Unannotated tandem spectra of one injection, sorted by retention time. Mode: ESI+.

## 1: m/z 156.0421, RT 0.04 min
m/z (Th) | I
72.9378 | 0.338
74.0971 | 0.158
74.9378 | 0.021
90.9481 | 0.111
102.9484 | 0.019
108.9589 | 0.034
112.0536 | 0.015
113.9640 | 0.483
114.9652 | 0.029
115.9644 | 0.073
116.9662 | 0.015
130.0629 | 0.131
131.9743 | 0.290
132.9576 | 0.019
132.9753 | 0.022
133.9748 | 0.023
156.0420 | 1.000

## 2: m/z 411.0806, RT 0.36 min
m/z (Th) | I
98.9755 | 0.053
116.9857 | 0.025
143.0017 | 0.039
149.0121 | 0.021
158.9964 | 0.057
161.0118 | 0.042
163.0612 | 0.046
173.0120 | 0.100
177.0069 | 0.048
185.0121 | 0.106
191.0224 | 0.066
201.0069 | 0.038
203.0224 | 0.082
215.0223 | 0.021
219.0174 | 0.021
221.0327 | 0.044
233.0325 | 0.031
239.0432 | 0.021
249.0276 | 0.025
251.0435 | 0.059
293.0538 | 0.709
294.0573 | 0.043
311.0645 | 1.000
312.0685 | 0.059
334.0806 | 0.057
365.0743 | 0.021
393.0708 | 0.099
411.0800 | 0.140

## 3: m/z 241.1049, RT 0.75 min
m/z (Th) | I
72.9585 | 0.049
83.0609 | 0.072
84.0448 | 0.053
84.0815 | 0.081
86.0969 | 0.109
134.9422 | 0.053
150.1390 | 0.052
195.0227 | 0.112
223.0934 | 0.077
241.1036 | 1.000

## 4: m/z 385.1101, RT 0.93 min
m/z (Th) | I
73.9220 | 0.056
84.0812 | 0.141
99.1148 | 0.071
112.8973 | 0.062
129.1026 | 0.072
160.1764 | 0.103
253.7429 | 0.076
313.0323 | 0.061
338.1699 | 0.072
385.1101 | 1.000

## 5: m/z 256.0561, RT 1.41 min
m/z (Th) | I
107.0499 | 0.381
140.0681 | 1.000
215.0290 | 0.261
233.0400 | 0.180
256.0551 | 0.838

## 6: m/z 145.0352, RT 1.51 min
m/z (Th) | I
72.0815 | 0.037
84.9600 | 0.088
97.0080 | 0.083
102.9707 | 0.024
117.0704 | 0.021
121.9663 | 0.032
122.0193 | 1.000
145.0353 | 0.056

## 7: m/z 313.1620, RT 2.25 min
m/z (Th) | I
66.0154 | 0.049
70.0659 | 0.130
72.0815 | 0.074
82.8783 | 0.047
84.0447 | 0.072
84.0814 | 0.135
86.0972 | 0.164
110.0718 | 0.057
157.8011 | 0.049
227.0499 | 0.055
313.1622 | 1.000

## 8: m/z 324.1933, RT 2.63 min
m/z (Th) | I
83.0862 | 0.021
84.0813 | 0.028
86.0970 | 0.054
120.0812 | 0.021
126.0916 | 0.039
147.0585 | 0.031
163.0865 | 0.134
181.0970 | 1.000
182.1011 | 0.040
211.1052 | 0.050
261.1479 | 0.021

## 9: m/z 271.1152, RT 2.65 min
m/z (Th) | I
70.0661 | 0.062
72.0813 | 0.051
81.0707 | 0.046
84.0815 | 0.082
86.0969 | 0.149
109.9848 | 0.043
114.0664 | 0.067
142.0733 | 0.040
143.0854 | 0.046
171.1158 | 0.054
197.1301 | 0.062
209.1141 | 0.135
229.0750 | 0.045
253.1943 | 0.076
271.1158 | 1.000

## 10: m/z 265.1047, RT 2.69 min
m/z (Th) | I
53.9897 | 0.040
54.0172 | 0.043
72.0814 | 0.082
72.8930 | 0.053
85.9949 | 0.055
88.9701 | 0.056
112.0508 | 0.109
120.0571 | 0.062
120.0802 | 0.086
127.9648 | 0.055
150.0648 | 0.074
234.1106 | 0.074
248.1388 | 0.136
265.1043 | 1.000

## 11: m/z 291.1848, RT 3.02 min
m/z (Th) | I
72.0815 | 0.025
76.0223 | 0.054
86.0606 | 0.032
100.0762 | 0.041
106.0654 | 0.026
114.0915 | 0.032
144.0474 | 0.070
148.0753 | 0.020
161.0742 | 0.228
166.0862 | 1.000
167.0894 | 0.054
199.1473 | 0.030
204.1014 | 0.027
209.1319 | 0.087
227.1428 | 0.151
245.1532 | 0.030
273.1485 | 0.070
273.1821 | 0.022
274.1537 | 0.026
291.1853 | 0.315

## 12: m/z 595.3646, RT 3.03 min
m/z (Th) | I
70.0660 | 0.038
86.0972 | 0.039
110.0447 | 0.039
118.1169 | 0.033
161.0737 | 0.185
171.0253 | 0.035
180.1020 | 0.811
274.1550 | 0.036
291.1845 | 1.000
292.1884 | 0.065
595.3600 | 0.050

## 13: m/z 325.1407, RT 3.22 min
m/z (Th) | I
69.0705 | 0.020
84.0814 | 0.041
86.0968 | 0.026
93.0703 | 0.022
107.0495 | 0.038
109.1011 | 0.022
121.1019 | 0.028
125.0969 | 0.025
133.1008 | 0.023
139.0756 | 0.021
146.0578 | 0.230
159.1170 | 0.025
160.0757 | 0.172
184.0736 | 0.031
202.0838 | 1.000
203.0874 | 0.024
289.1438 | 0.024
289.1769 | 0.032
325.1382 | 0.121

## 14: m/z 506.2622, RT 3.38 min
m/z (Th) | I
69.0705 | 0.034
72.0812 | 0.057
74.8770 | 0.029
86.0969 | 0.085
93.0706 | 0.030
93.0994 | 0.029
119.1377 | 0.036
137.0169 | 0.033
140.0676 | 0.038
403.7165 | 0.037
506.2596 | 1.000

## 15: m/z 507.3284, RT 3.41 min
m/z (Th) | I
70.0657 | 0.050
72.0813 | 0.034
77.0303 | 0.033
84.0812 | 0.052
86.0968 | 0.121
102.0569 | 0.033
136.0766 | 0.049
171.0566 | 0.037
211.7538 | 0.033
507.3306 | 1.000

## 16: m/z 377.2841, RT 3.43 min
m/z (Th) | I
81.0706 | 0.166
83.0861 | 0.111
86.0966 | 0.123
93.0703 | 0.129
95.0862 | 0.093
107.0859 | 0.111
109.1014 | 0.178
119.0857 | 0.079
126.0913 | 0.083
145.1012 | 0.081
155.0864 | 0.095
157.1010 | 0.198
159.1163 | 0.105
171.1161 | 0.091
183.1161 | 0.090
195.1173 | 0.138
209.1319 | 0.148
211.1496 | 0.079
223.1476 | 0.219
238.0383 | 0.106
249.1638 | 0.098
250.1697 | 0.120
251.1792 | 0.255
256.0479 | 0.081
277.1947 | 0.085
359.1860 | 0.092
359.2729 | 0.109
377.2829 | 1.000

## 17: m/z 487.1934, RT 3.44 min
m/z (Th) | I
70.0658 | 0.147
84.0812 | 0.065
86.0968 | 0.222
102.1077 | 0.058
120.0807 | 0.061
156.9596 | 0.062
180.1014 | 0.082
412.1484 | 0.176
487.1953 | 1.000

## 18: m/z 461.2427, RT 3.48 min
m/z (Th) | I
70.0657 | 0.030
84.0811 | 0.025
86.0969 | 0.043
95.0858 | 0.032
99.0807 | 0.027
109.1012 | 0.043
124.0426 | 0.024
126.0913 | 0.035
157.0606 | 0.134
180.1017 | 1.000
181.1054 | 0.052
185.9242 | 0.026
191.1079 | 0.025
196.9843 | 0.025
276.1645 | 0.027
305.1854 | 0.055
344.1406 | 0.025
371.0740 | 0.028
461.2471 | 0.196

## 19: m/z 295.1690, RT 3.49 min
m/z (Th) | I
79.0549 | 0.033
81.0704 | 0.070
85.0400 | 0.048
93.0704 | 0.034
95.0861 | 0.035
105.0701 | 0.042
107.0861 | 0.050
113.0601 | 0.084
119.0857 | 0.087
137.0958 | 0.041
145.1012 | 0.051
157.1010 | 0.060
181.0999 | 0.063
193.1010 | 0.059
205.1019 | 0.035
207.1178 | 0.162
208.1218 | 0.047
209.1321 | 0.113
220.1244 | 0.058
221.1310 | 0.088
231.1383 | 0.038
234.1392 | 0.053
235.1499 | 0.039
249.1637 | 1.000
249.1889 | 0.061
250.1684 | 0.123
267.1377 | 0.121
295.1731 | 0.623

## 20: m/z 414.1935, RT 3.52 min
m/z (Th) | I
81.0705 | 0.056
93.0703 | 0.043
95.0859 | 0.029
107.0861 | 0.037
109.1011 | 0.038
119.0852 | 0.030
121.1013 | 0.030
123.0806 | 0.033
147.0434 | 0.039
157.1008 | 0.038
159.1163 | 0.027
171.1162 | 0.030
180.1018 | 0.359
181.1045 | 0.033
185.1317 | 0.033
211.1473 | 0.058
229.1590 | 0.050
247.1697 | 0.055
251.1812 | 0.033
261.1299 | 0.055
279.1411 | 0.053
315.1962 | 0.031
325.1465 | 1.000
326.1499 | 0.097
351.1628 | 0.033
396.2958 | 0.032
397.1671 | 0.100
414.1932 | 0.264

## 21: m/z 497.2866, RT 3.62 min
m/z (Th) | I
70.0658 | 0.084
86.0970 | 0.110
156.0789 | 0.062
230.2011 | 0.060
497.2903 | 1.000

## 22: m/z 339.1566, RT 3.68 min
m/z (Th) | I
55.0551 | 0.038
67.0549 | 0.034
69.0705 | 0.043
70.0658 | 0.045
81.0707 | 0.038
83.0858 | 0.063
90.0082 | 0.032
105.0702 | 0.036
107.0859 | 0.068
120.0827 | 0.034
126.0913 | 0.115
143.0852 | 0.047
163.0581 | 0.034
179.0675 | 0.037
303.1644 | 0.033
321.1698 | 0.065
321.2187 | 0.048
339.1524 | 1.000

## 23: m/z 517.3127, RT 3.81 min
m/z (Th) | I
82.0260 | 0.043
86.0969 | 0.083
91.8962 | 0.052
107.0858 | 0.052
109.1017 | 0.063
116.0702 | 0.044
130.0501 | 0.116
134.8462 | 0.063
213.1244 | 0.074
250.9592 | 0.049
499.3064 | 0.089
506.7462 | 0.052
517.3172 | 1.000

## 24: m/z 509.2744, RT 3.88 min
m/z (Th) | I
126.0914 | 0.026
144.0807 | 0.307
168.1017 | 0.144
180.1018 | 1.000
181.1049 | 0.036
217.0969 | 0.101
293.1861 | 0.050
305.1855 | 0.061

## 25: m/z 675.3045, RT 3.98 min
m/z (Th) | I
68.9292 | 0.043
70.0654 | 0.049
122.0601 | 0.056
166.0873 | 0.055
180.1019 | 1.000
181.1056 | 0.089
184.8682 | 0.047
214.9894 | 0.058
363.2957 | 0.057
383.1272 | 0.494
470.2670 | 0.104
593.2520 | 0.057

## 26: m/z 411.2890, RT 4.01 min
m/z (Th) | I
81.0704 | 0.365
93.0703 | 0.114
95.0857 | 0.164
105.0699 | 0.097
107.0860 | 0.175
109.1014 | 0.150
113.0965 | 0.095
119.0856 | 0.102
121.1012 | 0.126
131.0855 | 0.135
133.1011 | 0.102
145.1012 | 0.189
147.1167 | 0.145
157.1011 | 0.685
159.1167 | 0.305
171.1164 | 0.116
173.1325 | 0.132
183.1170 | 0.180
185.1322 | 0.099
197.1321 | 0.185
199.1478 | 0.114
211.1480 | 0.202
225.1629 | 0.120
252.1863 | 0.127
253.1945 | 0.126
365.2837 | 0.105
393.2776 | 0.141
411.2870 | 1.000

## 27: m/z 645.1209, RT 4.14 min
m/z (Th) | I
60.0418 | 0.055
97.9532 | 0.059
148.9363 | 0.062
167.0702 | 1.000
192.9397 | 0.075
229.0096 | 0.123
230.0194 | 0.112
231.0265 | 0.352
233.0803 | 0.087
437.0844 | 0.652
438.0906 | 0.105
595.6256 | 0.069

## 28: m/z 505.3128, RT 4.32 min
m/z (Th) | I
53.9232 | 0.052
62.9799 | 0.061
71.9198 | 0.062
76.9103 | 0.064
81.0705 | 0.069
95.0863 | 0.079
107.0859 | 0.116
123.1170 | 0.082
133.1012 | 0.088
204.8399 | 0.063
216.0829 | 0.071
257.7632 | 0.072
340.9755 | 0.082
487.3054 | 0.135
505.3099 | 1.000

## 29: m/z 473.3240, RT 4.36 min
m/z (Th) | I
67.0550 | 0.088
81.0704 | 0.109
84.0812 | 0.114
95.0858 | 0.165
107.0856 | 0.135
110.9975 | 0.068
119.0856 | 0.107
121.1014 | 0.106
125.0967 | 0.067
165.0905 | 0.079
213.8102 | 0.078
240.8418 | 0.070
355.1857 | 0.127
426.7792 | 0.077
464.9188 | 0.083
473.3230 | 1.000

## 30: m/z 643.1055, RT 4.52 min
m/z (Th) | I
60.9265 | 0.026
101.0673 | 0.022
107.0099 | 0.026
167.0705 | 0.044
170.1357 | 0.032
180.1018 | 0.098
212.0086 | 0.036
214.0231 | 0.035
215.0305 | 0.046
217.0465 | 0.033
230.0187 | 0.251
246.0492 | 0.078
275.1734 | 0.039
303.1712 | 0.042
407.0733 | 0.110
408.0796 | 0.058
413.1710 | 0.028
434.3097 | 0.028
435.0665 | 0.028
437.0840 | 1.000
438.0893 | 0.122
643.1071 | 0.051

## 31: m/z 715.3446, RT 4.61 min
m/z (Th) | I
50.8960 | 0.027
63.0395 | 0.033
88.9470 | 0.032
100.0409 | 0.037
305.1057 | 0.039
351.1558 | 0.253
369.1667 | 1.000
370.1719 | 0.101
653.5789 | 0.042

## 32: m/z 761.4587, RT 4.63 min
m/z (Th) | I
337.1769 | 0.343
338.1801 | 0.031
353.1721 | 0.045
354.1753 | 0.024
355.1876 | 1.000
356.1913 | 0.109
429.2605 | 0.103

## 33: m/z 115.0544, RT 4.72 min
m/z (Th) | I
55.9352 | 0.057
56.9655 | 0.030
69.0706 | 0.034
70.0658 | 0.036
71.0299 | 0.056
72.0285 | 0.011
72.0812 | 0.015
72.9377 | 0.474
73.9381 | 0.067
74.0971 | 0.012
74.9381 | 0.102
80.0351 | 0.010
90.9482 | 0.251
91.9483 | 0.016
92.9483 | 0.041
98.1097 | 0.011
108.9584 | 0.074
115.0544 | 1.000

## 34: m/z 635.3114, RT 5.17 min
m/z (Th) | I
180.1022 | 0.061
180.9894 | 0.022
224.0590 | 0.189
242.0701 | 0.085
254.0708 | 0.029
298.2764 | 0.026
331.1347 | 0.150
343.1388 | 0.057
349.1431 | 1.000
350.1467 | 0.064
361.1440 | 0.041
367.1538 | 0.388
372.1600 | 0.055
385.1420 | 0.092
403.1545 | 0.022
456.2184 | 0.104
510.2284 | 0.152
603.3433 | 0.027
635.3159 | 0.034

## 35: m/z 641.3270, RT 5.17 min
m/z (Th) | I
212.0656 | 0.307
224.0432 | 0.049
224.0654 | 1.000
225.0692 | 0.052
315.1674 | 0.208
337.1111 | 0.041
337.1495 | 0.621
338.1522 | 0.044
343.1071 | 0.022
349.1484 | 0.096
355.1610 | 0.044
366.9412 | 0.021
550.0177 | 0.023
641.3207 | 0.032

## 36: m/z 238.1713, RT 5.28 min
m/z (Th) | I
56.9656 | 0.077
69.0707 | 0.025
81.0705 | 0.039
95.0858 | 0.033
107.0860 | 0.032
121.1011 | 0.023
143.0859 | 0.040
169.1015 | 0.023
181.0867 | 0.024
181.1010 | 0.033
187.1052 | 0.021
206.1140 | 0.224
215.1194 | 0.226
223.1479 | 1.000
224.1244 | 0.235
224.1511 | 0.072
225.1315 | 0.023
233.1310 | 0.023
238.1712 | 0.653

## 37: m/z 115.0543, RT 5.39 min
m/z (Th) | I
55.9351 | 0.055
56.9655 | 0.024
57.9355 | 0.017
69.0706 | 0.072
70.0657 | 0.033
71.0297 | 0.069
72.0285 | 0.022
72.0812 | 0.020
72.9378 | 0.638
73.9382 | 0.068
74.9382 | 0.153
80.0349 | 0.027
86.0607 | 0.014
90.9482 | 0.328
91.9483 | 0.030
92.0000 | 0.020
92.9486 | 0.084
108.9585 | 0.082
115.0544 | 1.000

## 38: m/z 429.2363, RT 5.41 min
m/z (Th) | I
52.0208 | 0.056
69.0705 | 0.096
73.9732 | 0.064
79.0660 | 0.068
81.0704 | 0.143
83.0861 | 0.078
93.0702 | 0.105
95.0859 | 0.131
105.0702 | 0.086
107.0860 | 0.161
109.1019 | 0.090
121.1015 | 0.107
133.1015 | 0.140
135.1169 | 0.108
145.1007 | 0.125
149.0957 | 0.088
151.0762 | 0.076
157.1012 | 0.135
159.1170 | 0.115
161.1321 | 0.193
163.1476 | 0.075
173.1327 | 0.101
175.1500 | 0.088
199.1477 | 0.077
204.1100 | 0.076
272.1843 | 0.220
393.2847 | 0.087
429.2349 | 1.000

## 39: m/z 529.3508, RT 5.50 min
m/z (Th) | I
54.0581 | 0.055
88.9577 | 0.062
140.0681 | 1.000
141.0712 | 0.084
142.0270 | 0.065
511.3395 | 0.144
529.3566 | 0.679

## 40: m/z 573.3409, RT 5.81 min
m/z (Th) | I
109.8751 | 0.021
141.8466 | 0.026
146.0576 | 0.146
148.0731 | 0.213
155.9227 | 0.020
202.0837 | 1.000
203.0872 | 0.062
281.1622 | 0.045
305.7299 | 0.026
315.1676 | 0.619
316.1706 | 0.057
327.1670 | 0.292
573.3397 | 0.099

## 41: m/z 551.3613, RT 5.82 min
m/z (Th) | I
52.9828 | 0.022
73.9373 | 0.027
88.9417 | 0.028
124.0752 | 0.041
136.1120 | 0.561
140.0679 | 0.047
180.1018 | 1.000
181.1055 | 0.040
202.1207 | 0.032
230.0380 | 0.031
259.1807 | 0.372
276.7701 | 0.029
305.1849 | 0.032
426.2747 | 0.036
489.8991 | 0.036

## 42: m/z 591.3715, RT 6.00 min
m/z (Th) | I
277.0892 | 1.000
278.0943 | 0.050
363.7917 | 0.022
591.3713 | 0.679

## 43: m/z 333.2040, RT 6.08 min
m/z (Th) | I
91.0551 | 0.071
109.1012 | 0.093
190.0936 | 0.069
199.1488 | 0.093
262.7436 | 0.072
269.1896 | 0.127
287.2006 | 0.094
315.1935 | 0.140
327.1955 | 0.067
333.2034 | 1.000

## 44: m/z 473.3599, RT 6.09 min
m/z (Th) | I
70.0654 | 0.059
85.0081 | 0.063
140.8774 | 0.070
473.3616 | 1.000

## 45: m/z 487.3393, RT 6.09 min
m/z (Th) | I
50.9856 | 0.060
80.9483 | 0.247
81.0704 | 0.079
101.8730 | 0.068
200.8813 | 0.078
234.9411 | 0.074
470.3724 | 0.079
487.3388 | 1.000

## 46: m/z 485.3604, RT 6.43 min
m/z (Th) | I
80.9485 | 0.116
109.1013 | 0.037
144.1823 | 0.049
187.0365 | 0.057
246.9480 | 0.040
427.2808 | 0.067
485.3638 | 1.000

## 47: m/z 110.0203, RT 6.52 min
m/z (Th) | I
55.0550 | 0.039
67.0549 | 0.215
67.9355 | 0.040
68.9434 | 0.036
69.0705 | 0.095
72.9378 | 0.042
77.9992 | 0.038
79.0549 | 0.022
81.0704 | 0.051
86.0068 | 0.046
87.0045 | 1.000
88.0050 | 0.073
90.9480 | 0.033
96.0097 | 0.226
97.0099 | 0.094

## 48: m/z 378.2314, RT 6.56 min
m/z (Th) | I
53.9900 | 0.054
55.0256 | 0.055
74.0085 | 0.072
89.9178 | 0.065
211.0925 | 0.072
243.0900 | 0.243
261.1027 | 0.070
290.2482 | 0.067
319.1943 | 0.329
337.2043 | 1.000
355.2151 | 0.669
356.2170 | 0.086
378.2292 | 0.084

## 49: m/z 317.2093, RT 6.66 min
m/z (Th) | I
98.9844 | 0.154
101.0801 | 0.044
109.0287 | 0.094
109.1014 | 0.047
149.0957 | 0.067
163.1122 | 0.057
169.0111 | 0.057
207.0039 | 0.054
253.1958 | 0.081
261.2087 | 0.051
271.2057 | 0.141
277.1590 | 0.044
317.2099 | 1.000

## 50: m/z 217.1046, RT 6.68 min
m/z (Th) | I
60.0785 | 0.045
62.0891 | 0.049
80.9485 | 0.064
95.0860 | 0.081
95.1062 | 0.070
123.1178 | 0.060
157.0266 | 0.116
161.1323 | 0.077
217.1046 | 1.000

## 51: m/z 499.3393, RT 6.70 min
m/z (Th) | I
52.0631 | 0.040
106.9463 | 0.050
347.9936 | 0.044
499.3337 | 1.000

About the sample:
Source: Rattus norvegicus
Acquired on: Q Exactive
Preparation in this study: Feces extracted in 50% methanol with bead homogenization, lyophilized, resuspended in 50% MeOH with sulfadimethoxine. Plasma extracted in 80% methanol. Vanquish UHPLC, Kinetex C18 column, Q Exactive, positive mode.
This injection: strain: Sprague Dawley; method: C18 reverse phase, positive mode, Q Exactive; material: feces; treatment: prebiotic diet (GOS and polydextrose); extract: methanol-water methanol-water (1:1); time: time point 2; latitude and longitude as deposited: 42.06 N, 87.67 W
Data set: ONR Primary - Stool and Plasma
Accession: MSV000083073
